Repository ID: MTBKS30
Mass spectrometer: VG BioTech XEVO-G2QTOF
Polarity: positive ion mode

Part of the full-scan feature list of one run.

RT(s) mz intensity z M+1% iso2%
483 156.992 1.4e2 - - -
483 102.033 1.7e2 - - -
483 169.975 1.6e2 - - -
483 153.127 2.0e2 - - -
484 251.199 1.8e2 - - -
484 185.157 1.4e2 - - -
484 94.044 1.7e2 - - -
484 129.124 2.2e2 - - -
484 130.966 1.3e2 - - -
484 176.093 1.2e2 - - -
484 449.106 3.0e2 - - -
484 279.236 1.4e2 - - -
485 554.312 3.1e2 - - -
485 432.224 2.7e2 1 28 -
485 251.146 2.6e2 - - -
485 511.188 2.5e2 - - -
485 186.982 2.3e2 - - -
485 526.280 1.3e2 - - -
485 111.520 2.9e2 - - -
485 151.037 1.8e2 - - -
485 113.015 1.6e2 - - -
485 153.124 1.3e2 - - -
486 281.245 2.8e2 - - -
486 167.143 1.5e2 - - -
486 223.991 1.4e2 - - -
486 355.104 2.0e2 - - -
486 182.962 1.2e2 - - -
486 227.198 1.5e2 - - -
486 169.979 1.2e2 - - -
486 492.246 2.6e2 - - -
486 90.507 2.4e2 - - -
486 511.202 2.2e2 - - -
488 251.136 2.9e2 - - -
488 648.230 1.7e2 - - -
488 184.985 4.5e2 - - -
488 156.990 2.5e2 - - -
488 450.112 1.5e2 - - -
489 112.519 2.1e2 - - -
489 185.154 1.1e2 - - -
489 491.258 2.0e2 - - -
489 387.185 1.3e2 - - -
489 269.212 1.2e2 - - -
489 648.217 2.2e2 - - -
489 251.199 1.5e2 - - -
490 195.996 1.5e2 - - -
490 149.132 1.3e2 - - -
490 171.993 1.2e2 - - -
490 648.206 2.3e2 1 53 -
490 381.084 1.3e2 - - -
490 195.992 1.2e2 - - -
490 213.186 1.3e2 - - -
491 156.990 1.6e2 - - -
491 139.987 3.6e2 - - -
491 325.238 2.7e2 - - -
491 141.981 2.3e2 - - -
491 149.931 1.4e2 - - -
491 140.995 1.2e2 - - -
491 186.978 1.1e2 - - -
492 90.504 3.1e2 - - -
492 295.226 2.5e2 - - -
492 648.218 1.2e2 - - -
492 251.199 1.9e2 - - -
492 112.519 1.2e2 - - -
492 415.220 2.1e2 - - -
492 190.957 1.4e2 - - -
492 453.162 1.1e2 - - -
493 258.280 2.6e2 - - -
493 113.017 1.7e2 - - -
493 128.951 1.6e2 - - -
493 91.503 1.5e2 - - -
493 169.979 1.5e2 - - -
493 355.104 1.2e2 - - -
493 109.100 1.2e2 - - -
493 415.207 1.7e2 - - -
493 224.161 2.0e2 - - -
493 297.244 1.5e2 - - -
493 648.233 1.1e2 - - -
494 251.141 3.7e2 - - -
494 281.247 3.7e2 - - -
494 279.237 2.4e2 - - -
494 381.078 1.7e2 - - -
494 188.953 1.4e2 - - -
494 335.196 1.2e2 - - -
495 148.062 2.2e2 - - -
495 511.194 3.5e2 - - -
495 110.021 2.7e2 - - -
496 186.955 1.6e2 - - -
496 213.185 1.9e2 - - -
496 602.280 1.5e2 - - -
496 147.932 1.5e2 - - -
496 130.050 3.6e2 - - -
496 199.170 2.5e2 - - -
496 648.216 1.8e2 - - -
496 188.957 1.6e2 - - -
496 176.091 1.3e2 - - -
496 190.955 1.2e2 - - -
497 223.986 1.8e2 - - -
497 149.931 1.5e2 - - -
498 279.233 3.6e2 - - -
498 110.018 2.5e2 - - -
498 111.116 2.1e2 - - -
498 112.521 1.8e2 - - -
498 94.044 1.6e2 - - -
498 251.142 3.3e2 - - -
498 151.034 1.4e2 - - -
498 91.500 1.2e2 - - -
499 295.228 1.6e2 - - -
499 156.987 1.7e2 - - -
499 251.202 1.3e2 - - -
500 449.108 2.6e2 - - -
500 227.200 1.7e2 - - -
500 211.168 1.4e2 - - -
500 186.956 1.4e2 - - -
500 130.047 2.1e2 - - -
500 148.059 2.0e2 - - -
500 156.992 1.6e2 - - -
500 147.929 1.6e2 - - -
500 91.503 2.2e2 - - -
501 251.135 2.1e2 - - -
501 182.962 1.4e2 - - -
502 253.213 1.9e2 - - -
502 190.956 1.7e2 - - -
502 350.174 1.4e2 - - -
502 158.961 3.4e2 - - -
502 354.272 2.3e2 - - -
502 140.995 1.6e2 - - -
502 182.958 1.2e2 - - -
502 199.163 1.1e2 - - -
502 497.310 2.9e2 - - -
502 224.161 1.4e2 - - -
502 169.978 1.3e2 - - -
503 110.020 2.1e2 - - -
503 151.034 1.3e2 - - -
503 251.162 1.3e2 - - -
503 90.507 3.6e2 - - -
503 367.150 3.5e2 - - -
503 261.219 3.2e2 - - -
503 112.518 2.4e2 - - -
503 221.188 1.4e2 - - -
503 130.048 1.2e2 - - -
503 335.260 3.1e2 - - -
503 694.400 2.6e2 - - -
503 354.281 1.6e2 - - -
504 354.264 1.4e2 - - -
504 211.167 1.3e2 - - -
504 251.140 3.3e2 - - -
504 199.167 1.2e2 - - -
504 163.039 4.4e2 - - -
504 176.091 1.6e2 - - -
504 381.076 1.6e2 - - -
504 355.106 1.5e2 - - -
504 368.147 2.1e2 2 36 -
505 116.072 1.2e2 - - -
505 171.147 1.2e2 - - -
505 279.234 3.4e2 - - -
505 142.121 1.4e2 - - -
505 355.095 1.3e2 - - -
505 188.957 1.2e2 - - -
505 169.978 1.2e2 - - -
505 131.534 1.5e2 - - -
505 265.155 1.7e2 - - -
505 143.958 1.1e2 - - -
506 527.192 1.3e2 - - -
506 147.077 1.2e2 - - -
506 297.233 1.3e2 - - -
506 251.200 1.3e2 - - -
506 186.954 1.1e2 - - -
506 649.210 1.8e2 - - -
507 279.228 3.8e2 - - -
507 130.050 2.0e2 - - -
507 295.228 1.5e2 - - -
507 140.996 1.3e2 - - -
507 223.990 1.8e2 - - -
507 91.503 1.6e2 - - -
507 149.934 1.1e2 - - -
509 110.020 3.4e2 - - -
509 648.194 2.6e2 - - -
509 449.111 2.1e2 - - -
509 182.961 1.4e2 - - -
509 147.930 1.3e2 - - -
509 279.233 3.4e2 - - -
509 648.211 2.9e2 - - -
509 188.957 1.5e2 - - -
509 476.274 1.3e2 - - -
509 113.018 2.2e2 - - -
510 184.988 3.9e2 - - -
510 251.137 3.3e2 - - -
510 355.101 1.9e2 - - -
510 131.532 1.8e2 - - -
510 153.125 1.5e2 - - -
510 181.123 2.5e2 - - -
510 213.148 1.9e2 - - -
510 195.994 1.5e2 - - -
510 280.235 1.4e2 - - -
511 190.956 2.6e2 - - -
511 158.958 2.5e2 - - -
511 186.978 1.7e2 - - -
511 381.076 1.7e2 - - -
511 295.218 1.2e2 - - -
511 160.095 1.6e2 - - -
